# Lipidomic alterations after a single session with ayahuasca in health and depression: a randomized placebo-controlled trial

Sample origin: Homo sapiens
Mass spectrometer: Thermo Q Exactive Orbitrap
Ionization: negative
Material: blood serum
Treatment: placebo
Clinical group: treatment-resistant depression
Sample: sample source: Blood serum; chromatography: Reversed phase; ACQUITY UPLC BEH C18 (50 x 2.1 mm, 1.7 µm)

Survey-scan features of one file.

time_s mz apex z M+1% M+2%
631 314.9157 3.5e5 - - -
631 245.1032 2.9e5 - - -
631 556.8573 2.8e5 - - -
631 602.3106 2.6e5 - - -
631 675.3476 2.5e5 - - -
631 328.8848 2.3e5 - - -
631 297.0081 1.5e5 - - -
631 635.3248 5.1e5 - - -
631 311.9018 4.3e5 - - -
631 550.8402 3.6e5 - - -
631 336.9520 3.6e5 - - -
631 156.9985 2.9e5 - - -
631 548.3138 2.6e5 - - -
631 217.0883 2.5e5 - - -
631 269.0133 2.2e5 - - -
631 124.8478 2.0e5 - - -
632 516.9354 5.2e5 - - -
632 476.9847 5.0e5 - - -
632 480.3257 4.5e5 - - -
632 711.3425 3.3e5 - - -
632 290.8835 3.1e5 - - -
632 287.9118 2.5e5 - - -
632 726.2851 2.5e5 - - -
632 437.2763 2.4e5 - - -
632 603.3247 2.4e5 - - -
632 124.8493 1.9e5 - - -
633 141.0111 4.4e5 - - -
633 438.9670 3.6e5 - - -
633 472.9171 3.4e5 - - -
633 328.9591 3.3e5 - - -
633 563.2821 2.9e5 - - -
633 338.9136 2.8e5 - - -
633 751.3058 2.8e5 - - -
633 297.2800 2.6e5 - - -
633 592.9213 2.5e5 - - -
633 301.0778 2.1e5 - - -
633 497.3148 1.9e5 - - -
633 621.4738 4.6e5 - - -
633 535.3861 4.0e5 - - -
633 707.6561 3.1e5 - - -
633 268.9016 3.0e5 - - -
633 507.4784 2.7e5 - - -
633 360.0173 2.5e5 - - -
633 201.0768 2.4e5 - - -
633 537.0132 2.3e5 - - -
634 483.2636 5.1e5 - - -
634 358.9461 4.9e5 - - -
634 360.9769 4.1e5 - - -
634 375.2937 2.6e5 - - -
634 300.9122 2.5e5 - - -
634 113.0609 2.3e5 - - -
635 509.3592 4.4e5 - - -
635 169.0870 3.9e5 - - -
635 284.0306 3.8e5 - - -
635 350.8503 3.1e5 - - -
635 561.4526 2.7e5 - - -
635 469.3112 2.6e5 - - -
635 331.1763 2.6e5 - - -
635 619.3498 2.6e5 - - -
635 595.2770 2.4e5 - - -
635 121.9441 3.7e5 - - -
635 531.2844 3.6e5 - - -
635 365.0319 3.4e5 - - -
635 156.9441 3.2e5 - - -
635 689.3095 2.5e5 - - -
635 362.9819 2.0e5 - - -
636 749.3301 4.9e5 - - -
636 543.2302 4.9e5 - - -
636 568.3533 4.7e5 - - -
636 306.0267 3.3e5 - - -
636 396.9831 3.3e5 - - -
636 304.9644 3.0e5 - - -
636 697.3273 2.9e5 - - -
636 259.1191 2.2e5 - - -
636 350.9479 2.1e5 - - -
636 465.5750 2.0e5 - - -
637 448.9970 4.3e5 - - -
637 711.3042 4.0e5 1 56 -
637 291.0078 3.9e5 - - -
637 869.6757 3.8e5 - - -
637 492.9625 3.3e5 - - -
637 285.0263 3.2e5 - - -
637 510.9186 3.0e5 - - -
637 717.3380 2.6e5 - - -
637 465.4315 2.5e5 - - -
637 287.0447 2.4e5 - - -
637 376.8916 2.4e5 - - -
637 101.0609 2.4e5 - - -
637 254.9067 2.3e5 - - -
637 276.9589 2.0e5 - - -
638 545.4575 5.1e5 - - -
638 693.3383 5.0e5 - - -
638 643.5552 4.6e5 - - -
638 551.3629 4.6e5 - - -
638 355.0108 3.8e5 - - -
638 459.3276 3.8e5 - - -
638 216.0044 3.6e5 - - -
638 651.4768 3.2e5 - - -
638 275.0264 3.1e5 - - -
638 333.1555 2.9e5 - - -
638 183.0331 2.9e5 - - -
638 353.9297 2.7e5 - - -
638 598.9389 2.7e5 - - -
638 357.1922 2.6e5 - - -
638 216.9890 2.5e5 - - -
638 217.1082 2.5e5 - - -
638 366.2705 2.4e5 - - -
638 327.2542 2.2e5 - - -
638 674.3495 4.4e5 1 51 -
638 412.9505 4.2e5 - - -
638 484.3128 3.4e5 - - -
638 612.3672 3.1e5 - - -
638 259.1553 2.2e5 - - -
638 500.9166 2.0e5 - - -
639 750.3044 4.2e5 - - -
639 428.9154 4.0e5 - - -
639 372.8865 3.0e5 - - -
639 608.4533 2.7e5 - - -
639 314.8737 2.2e5 - - -
640 581.4350 4.9e5 - - -
640 196.9944 4.3e5 - - -
640 237.9929 3.6e5 - - -
640 216.9178 2.6e5 - - -
640 724.2878 5.0e5 - - -
640 873.3034 4.7e5 - - -
640 688.3107 4.3e5 - - -
640 141.0215 4.1e5 - - -
640 256.9461 3.9e5 - - -
640 371.2077 2.7e5 - - -
640 242.2208 2.6e5 - - -
640 371.1711 2.4e5 - - -
640 950.6099 2.4e5 - - -
640 341.1962 2.3e5 - - -
640 561.3269 2.3e5 - - -
640 715.3956 2.2e5 - - -
640 317.1972 2.0e5 - - -
640 766.2892 2.0e5 - - -
641 630.3423 4.0e5 - - -
641 418.9678 3.7e5 - - -
641 203.9908 3.2e5 - - -
641 769.3670 3.1e5 - - -
641 483.0017 1.9e5 - - -
642 725.2846 5.0e5 1 58 50
642 352.9487 5.0e5 - - -
642 217.0119 3.9e5 - - -
642 875.3017 3.4e5 - - -
642 761.7027 2.9e5 - - -
642 844.5108 2.8e5 - - -
643 625.5054 4.8e5 - - -
643 416.9419 2.7e5 - - -
643 466.4711 2.6e5 - - -
643 624.5581 2.5e5 - - -
643 705.6767 4.2e5 - - -
643 567.3779 4.0e5 - - -
643 396.8767 3.2e5 - - -
643 416.9759 3.1e5 - - -
643 415.8870 2.1e5 - - -
644 442.9800 2.8e5 - - -
644 701.5358 2.7e5 - - -
644 275.9715 2.2e5 - - -
645 627.4760 4.4e5 - - -
645 394.9795 4.1e5 - - -
645 167.9318 2.5e5 - - -
645 204.0002 2.3e5 - - -
645 213.0156 1.9e5 - - -
645 209.0672 1.8e5 - - -
646 302.9992 3.6e5 - - -
646 654.4955 3.4e5 - - -
646 328.9589 3.2e5 - - -
646 353.9295 3.0e5 - - -
646 201.0770 2.9e5 - - -
646 301.0108 2.7e5 - - -
646 561.3269 2.6e5 - - -
646 661.5262 2.5e5 - - -
646 360.0171 2.4e5 - - -
646 456.9349 2.2e5 - - -
646 298.2468 2.1e5 - - -
646 419.2285 2.0e5 - - -
646 475.2547 2.0e5 - - -
646 343.1764 1.7e5 - - -
646 216.9943 4.8e5 - - -
646 490.8736 4.5e5 - - -
646 900.5953 3.9e5 - - -
646 874.3045 3.7e5 - - -
646 459.3276 3.2e5 - - -
646 429.2498 2.5e5 - - -
646 217.0170 2.1e5 - - -
647 574.9655 5.1e5 - - -
647 876.3038 2.5e5 - - -
647 491.2454 2.5e5 - - -
647 140.9723 2.4e5 - - -
647 813.3371 2.3e5 - - -
647 397.9308 2.3e5 - - -
647 898.3489 2.2e5 - - -
647 417.2497 2.1e5 - - -
648 356.9752 4.3e5 - - -
648 549.5257 2.8e5 - - -
648 749.7031 3.9e5 - - -
648 437.0258 2.2e5 - - -
648 289.1298 2.1e5 - - -
649 457.9990 3.1e5 - - -
649 389.2901 2.1e5 - - -
649 303.1453 2.1e5 - - -
650 361.1870 3.2e5 - - -
650 464.0160 2.3e5 - - -
650 312.8992 1.7e5 - - -
650 141.0112 4.4e5 - - -
650 300.0811 3.8e5 - - -
650 684.5979 3.5e5 - - -
650 820.5104 2.9e5 1 65 -
650 252.9788 2.6e5 - - -
650 141.0615 2.6e5 - - -
650 689.5581 2.3e5 - - -
650 377.9670 2.3e5 - - -
650 407.2827 2.2e5 - - -
650 211.1341 2.0e5 - - -
650 287.1502 1.7e5 - - -
651 429.2131 2.6e5 - - -
651 387.1665 2.1e5 - - -
651 188.0353 2.0e5 - - -
651 456.9347 2.0e5 - - -
652 623.5745 4.5e5 - - -
652 158.1268 3.0e5 - - -
652 334.9388 2.2e5 - - -
653 229.0381 5.1e5 - - -
653 629.4920 3.7e5 - - -
653 362.9821 3.0e5 - - -
653 125.0432 2.6e5 - - -
653 371.1711 2.4e5 - - -
653 151.0400 2.1e5 - - -
653 317.0188 1.9e5 - - -
653 487.2906 1.9e5 - - -
653 415.1973 1.9e5 - - -
653 478.9856 3.0e5 - - -
653 485.3080 2.8e5 - - -
653 328.8850 2.4e5 - - -
653 323.2209 2.3e5 - - -
653 301.0780 2.2e5 - - -
653 572.8762 2.1e5 - - -
654 141.0112 3.9e5 - - -
654 417.2500 2.5e5 - - -
654 141.0533 2.0e5 - - -
654 314.9160 1.7e5 - - -
654 203.0298 1.5e5 - - -
655 549.3655 2.9e5 - - -
655 678.6053 2.7e5 - - -
656 194.9887 2.8e5 - - -
656 621.0015 2.7e5 - - -
656 173.1183 2.5e5 - - -
656 670.5738 2.4e5 - - -
656 287.0447 1.9e5 - - -
656 704.6205 3.0e5 - - -
658 483.0014 2.7e5 - - -
658 276.9589 2.7e5 - - -
658 255.9488 2.7e5 - - -
658 239.1286 2.7e5 - - -
658 202.9970 2.6e5 - - -
658 226.1451 2.5e5 - - -
658 280.9790 2.2e5 - - -
658 209.0673 2.4e5 - - -
658 266.1518 2.2e5 - - -
659 925.8115 3.7e5 - - -
659 631.5073 3.1e5 - - -
659 403.2340 2.5e5 - - -
660 437.4366 4.2e5 - - -
660 627.5598 3.9e5 - - -
660 747.7230 3.3e5 - - -
660 203.9827 2.5e5 - - -
660 787.7555 2.3e5 - - -
660 217.0170 2.0e5 - - -
660 200.1739 1.8e5 - - -
660 654.5796 4.0e5 1 45 87
660 759.4035 3.1e5 1 66 -
660 692.6202 2.6e5 - - -
660 241.1810 2.2e5 - - -
660 389.2901 2.2e5 - - -
661 473.2794 2.6e5 - - -
662 351.2210 4.8e5 - - -
662 227.1291 2.4e5 - - -
662 202.0297 2.4e5 - - -
662 285.0263 2.4e5 - - -
663 772.5290 4.0e5 1 49 -
663 789.7699 3.2e5 - - -
663 141.0124 2.6e5 - - -
663 461.2396 2.3e5 - - -
663 694.6351 3.9e5 - - -
663 419.2288 2.8e5 - - -
663 889.5127 2.6e5 - - -
663 345.1920 2.3e5 - - -
664 113.0609 2.6e5 - - -
664 285.1345 2.1e5 - - -
664 287.1504 2.1e5 - - -
665 257.0521 2.7e5 - - -
665 517.3021 2.5e5 - - -
665 327.1906 2.0e5 - - -
666 796.5119 3.3e5 - - -
666 361.1872 3.0e5 - - -
666 325.2385 2.8e5 - - -
666 457.2810 2.0e5 - - -
666 144.1110 1.6e5 - - -
666 643.5559 3.3e5 - - -
666 702.5972 2.9e5 - - -
666 226.1450 2.6e5 - - -
666 1043.5284 2.2e5 - - -
667 684.6037 4.2e5 - - -
667 1004.5551 3.3e5 1 84 -
667 287.0447 2.4e5 - - -
667 919.5681 2.2e5 - - -
668 795.5683 4.3e5 - - -
668 285.2711 3.0e5 - - -
668 315.1813 2.6e5 - - -
668 301.0780 2.3e5 - - -
668 633.6190 1.9e5 - - -
668 199.0456 4.9e5 - - -
668 881.6223 3.1e5 - - -
668 660.5533 2.4e5 - - -
668 141.0615 1.9e5 - - -
669 875.5709 3.7e5 - - -
669 926.5794 3.1e5 - - -
669 297.0083 3.1e5 - - -
669 385.1874 2.0e5 - - -
669 391.1975 1.8e5 - - -
669 319.1763 1.7e5 - - -
670 1003.5531 4.5e5 - - -
670 981.5610 4.3e5 - - -
670 877.5311 3.4e5 - - -
670 879.5305 2.6e5 - - -
670 437.0258 2.1e5 - - -
670 839.5752 4.3e5 - - -
670 280.9789 3.4e5 - - -
670 1006.5815 2.9e5 - - -
670 433.2448 2.7e5 - - -
670 688.3655 2.5e5 - - -
670 216.9890 2.1e5 - - -
670 452.4561 2.0e5 - - -
671 469.0295 2.8e5 - - -
671 516.9359 2.8e5 - - -
672 760.7642 4.4e5 - - -
672 141.0111 3.8e5 - - -
672 1042.5297 3.5e5 - - -
672 549.5254 2.9e5 - - -
672 882.6240 2.8e5 - - -
672 603.2517 2.6e5 - - -
672 459.3273 2.4e5 - - -
673 859.5672 4.6e5 - - -
673 701.5944 4.5e5 - - -
673 1003.6076 3.7e5 1 69 -
673 925.5780 3.6e5 - - -
673 592.6125 3.4e5 - - -
673 962.5549 3.2e5 - - -
673 300.0812 2.9e5 - - -
673 464.0159 2.6e5 - - -
673 989.5754 2.5e5 - - -
673 951.5637 2.1e5 - - -
673 127.0400 2.0e5 - - -
673 1007.5842 3.7e5 - - -
673 982.5622 2.9e5 - - -
673 256.2002 2.2e5 - - -
673 772.5291 2.2e5 - - -
673 977.9227 2.2e5 - - -
673 194.9888 1.9e5 - - -
674 867.6071 4.4e5 - - -
674 487.2908 2.3e5 - - -
674 237.9928 2.3e5 - - -
675 313.1294 2.7e5 - - -
675 459.2240 2.4e5 - - -
675 531.2836 2.3e5 - - -
675 266.1515 2.0e5 - - -
676 747.5826 3.5e5 - - -
676 1111.5695 2.5e5 - - -
676 842.5922 4.4e5 - - -
676 963.5520 4.3e5 - - -
676 801.8073 4.1e5 1 76 -
676 961.5527 3.8e5 - - -
676 931.6071 3.2e5 - - -
676 898.6112 2.9e5 - - -
676 401.1815 2.6e5 - - -
676 1113.5684 2.6e5 1 78 -
676 198.9756 2.4e5 - - -
676 421.2445 2.2e5 - - -
676 202.9971 2.1e5 - - -
676 544.2875 1.9e5 - - -
677 979.6044 5.1e5 - - -
677 804.5162 5.0e5 - - -
677 447.2713 3.1e5 - - -
677 150.0019 2.5e5 - - -
677 264.1606 2.3e5 - - -
677 285.0263 2.0e5 - - -
677 102.8507 1.9e5 - - -
678 841.5899 4.9e5 - - -
678 871.5923 4.1e5 1 68 -
678 140.9724 1.6e5 - - -
678 799.5536 4.5e5 - - -
678 831.5876 4.4e5 - - -
678 479.4835 3.1e5 - - -
678 408.1905 2.6e5 - - -
678 283.1553 2.3e5 - - -
678 135.0452 2.2e5 - - -
678 523.3312 2.2e5 - - -
679 849.6318 4.5e5 - - -
